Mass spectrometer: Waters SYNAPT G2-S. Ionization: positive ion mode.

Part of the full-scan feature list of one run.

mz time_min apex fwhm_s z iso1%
523.470 15.94 6.5e3 29 1 32
782.719 15.94 5.6e3 16 1 48
549.485 15.94 4.6e3 24 1 50
837.765 15.94 3.8e3 16 - -
809.736 15.94 2.8e3 29 - -
575.503 15.94 2.7e3 32 1 54
563.500 15.94 2.7e3 29 1 35
601.516 15.94 2.5e3 25 - -
535.469 15.94 2.2e3 29 - -
846.760 15.94 1.8e3 34 - -
521.454 15.94 1.4e3 42 - -
179.035 15.94 1.1e3 58 - -
828.711 15.94 1.0e3 34 - -
773.576 15.94 9.5e2 75 - -
640.582 15.94 8.7e2 83 - -
372.101 15.94 8.4e2 44 - -
775.637 15.94 7.2e2 29 - -
813.680 15.94 7.1e2 25 - -
848.768 16.02 9.3e3 20 1 62
796.735 16.02 9.2e3 24 1 41
836.767 16.02 8.3e3 24 1 37
537.485 16.02 5.6e3 37 1 41
503.106 16.02 4.1e3 224 - -
801.689 16.02 2.1e3 29 1 56
605.549 16.02 1.5e3 37 - -
841.722 16.02 1.4e3 32 - -
181.033 16.02 8.9e2 37 - -
265.020 16.02 8.9e2 119 - -
761.588 16.02 7.7e2 32 - -
269.972 16.02 6.4e2 34 - -
737.637 16.02 6.3e2 83 - -
290.174 16.02 6.1e2 46 - -
211.913 16.02 6.0e2 37 - -
578.123 16.02 5.9e2 46 - -
551.502 16.08 9.3e3 36 1 38
429.087 16.08 9.2e3 99 1 42
356.070 16.08 7.0e3 148 - -
577.516 16.08 6.3e3 29 1 38
415.036 16.08 4.5e3 218 - -
603.533 16.08 3.6e3 36 1 42
565.516 16.08 3.6e3 32 1 37
822.766 16.08 2.7e3 20 - -
326.965 16.08 2.7e3 78 - -
668.617 16.08 2.7e3 75 1 43
829.720 16.08 2.1e3 17 1 66
815.699 16.08 1.8e3 32 - -
371.100 16.08 1.6e3 42 - -
839.771 16.08 1.4e3 25 - -
369.350 16.08 1.4e3 44 - -
445.121 16.08 1.4e3 127 - -
844.738 16.08 1.2e3 44 - -
208.033 16.08 1.1e3 103 - -
120.982 16.08 1.1e3 66 - -
599.504 16.08 1.0e3 61 - -
600.464 16.08 8.6e2 78 - -
723.623 16.08 5.9e2 53 - -
432.080 16.08 5.7e2 34 - -
491.053 16.08 5.1e2 58 - -
283.049 16.16 3.1e3 71 - -
343.015 16.16 2.1e3 70 - -
827.639 16.16 1.6e3 22 - -
797.727 16.16 1.5e3 44 - -
591.532 16.16 1.2e3 29 - -
191.001 16.16 9.8e2 49 - -
371.066 16.16 8.7e2 34 - -
401.982 16.16 6.2e2 49 - -
838.782 16.22 5.9e3 29 1 49
223.064 16.22 1.8e3 87 - -
580.534 16.22 1.2e3 37 - -
358.067 16.22 1.0e3 144 - -
829.730 16.22 9.8e2 49 - -
432.087 16.22 9.6e2 61 - -
833.699 16.22 8.3e2 49 - -
224.129 16.22 7.7e2 82 - -
775.603 16.22 7.0e2 37 - -
774.594 16.22 6.2e2 37 - -
236.164 16.22 6.1e2 53 - -
811.588 16.22 5.9e2 46 - -
634.454 16.22 4.4e2 24 - -
788.617 16.30 1.2e3 95 - -
745.542 16.30 1.2e3 29 - -
512.414 16.30 1.2e3 137 - -
538.495 16.30 9.8e2 25 - -
593.549 16.30 7.9e2 37 - -
835.597 16.30 7.7e2 87 - -
166.107 16.30 5.0e2 41 - -
696.645 16.36 1.6e3 75 1 47
787.592 16.36 1.2e3 61 - -
570.594 16.36 9.1e2 34 - -
237.079 16.36 8.7e2 190 - -
237.160 16.36 8.4e2 49 - -
584.470 16.36 8.4e2 49 - -
813.614 16.36 8.4e2 46 - -
313.273 16.36 8.0e2 127 - -
638.605 16.36 7.7e2 46 - -
521.135 16.36 7.6e2 231 - -
328.963 16.36 6.8e2 49 - -
457.269 16.36 5.8e2 42 - -
774.578 16.36 5.4e2 32 - -
504.106 16.42 2.1e3 211 - -
579.534 16.42 2.1e3 49 - -
803.643 16.42 1.6e3 53 - -
841.679 16.42 1.3e3 20 - -
842.679 16.42 1.2e3 36 - -
838.239 16.42 1.2e3 20 - -
758.555 16.42 9.8e2 49 - -
411.372 16.42 8.1e2 49 - -
281.189 16.42 7.5e2 25 - -
776.573 16.42 7.2e2 49 - -
666.644 16.42 6.2e2 61 - -
833.671 16.42 5.9e2 20 - -
702.408 16.42 4.6e2 37 - -
369.427 16.42 4.5e2 37 - -
194.117 16.42 4.3e2 20 - -
307.201 16.50 1.4e3 158 - -
844.693 16.50 1.3e3 32 - -
382.253 16.50 7.9e2 99 - -
848.783 16.50 7.5e2 34 - -
475.002 16.50 5.4e2 58 - -
703.494 16.50 4.7e2 34 - -
758.569 16.56 1.7e3 61 1 68
806.568 16.56 9.2e2 53 - -
256.263 16.56 9.1e2 284 - -
761.602 16.56 8.7e2 32 - -
782.563 16.56 7.5e2 20 - -
607.383 16.56 7.0e2 41 - -
651.141 16.56 7.0e2 61 - -
365.277 16.56 5.7e2 136 - -
259.281 16.56 5.4e2 20 - -
763.217 16.64 3.5e3 211 - -
522.596 16.64 2.6e3 78 1 34
837.243 16.64 2.3e3 37 - -
786.599 16.64 1.9e3 103 - -
844.672 16.64 1.0e3 103 - -
829.677 16.64 9.7e2 41 - -
759.584 16.64 8.8e2 41 - -
465.345 16.64 8.5e2 115 - -
371.064 16.64 7.8e2 173 - -
790.637 16.64 5.9e2 79 - -
783.720 16.64 5.8e2 22 - -
677.640 16.64 5.0e2 32 - -
313.320 16.64 4.7e2 29 - -
537.490 16.70 1.8e3 32 - -
831.691 16.70 1.5e3 34 - -
432.280 16.70 1.0e3 66 - -
764.525 16.70 9.9e2 42 - -
150.113 16.70 9.2e2 107 - -
797.739 16.70 8.5e2 102 - -
234.184 16.70 8.0e2 107 - -
765.671 16.70 7.8e2 32 - -
644.487 16.70 7.5e2 24 - -
308.024 16.70 6.8e2 53 - -
794.704 16.70 6.8e2 36 - -
665.463 16.78 9.9e2 66 - -
688.516 16.78 9.2e2 29 - -
760.579 16.78 8.9e2 58 - -
835.582 16.78 8.1e2 71 - -
690.196 16.78 7.6e2 83 - -
628.496 16.78 7.3e2 61 - -
717.520 16.78 7.2e2 53 - -
294.211 16.78 5.1e2 34 - -
538.162 16.84 3.6e3 256 - -
195.122 16.84 9.1e2 165 - -
221.138 16.84 7.8e2 119 - -
816.628 16.84 7.2e2 37 - -
746.555 16.84 7.1e2 115 - -
793.708 16.84 6.8e2 29 - -
614.477 16.84 6.4e2 44 - -
468.390 16.84 6.4e2 42 - -
327.967 16.84 6.3e2 49 - -
206.118 16.90 1.6e3 166 - -
371.101 16.90 1.0e3 127 - -
186.185 16.90 9.2e2 227 - -
195.158 16.90 8.2e2 54 - -
839.621 16.90 7.1e2 29 - -
285.289 16.90 6.1e2 42 - -
819.664 16.90 5.8e2 29 - -
495.266 16.90 5.7e2 37 - -
764.535 16.98 1.7e3 63 - -
552.633 16.98 1.5e3 82 - -
644.492 16.98 9.5e2 239 - -
825.771 16.98 9.2e2 54 - -
261.195 16.98 8.6e2 127 - -
839.634 16.98 8.0e2 99 - -
540.447 16.98 7.7e2 54 - -
261.134 16.98 7.1e2 32 - -
235.181 16.98 6.2e2 75 - -
209.166 17.04 2.0e3 83 - -
815.634 17.04 1.5e3 41 - -
689.188 17.04 1.3e3 32 - -
224.164 17.04 1.1e3 111 - -
745.551 17.04 8.4e2 61 - -
281.186 17.04 8.2e2 25 - -
459.277 17.04 8.1e2 190 - -
788.598 17.04 8.0e2 87 - -
151.097 17.04 5.0e2 32 - -
180.102 17.04 4.9e2 54 - -
211.182 17.04 4.5e2 29 - -
209.030 17.04 3.8e2 42 - -
177.112 17.12 1.6e3 256 - -
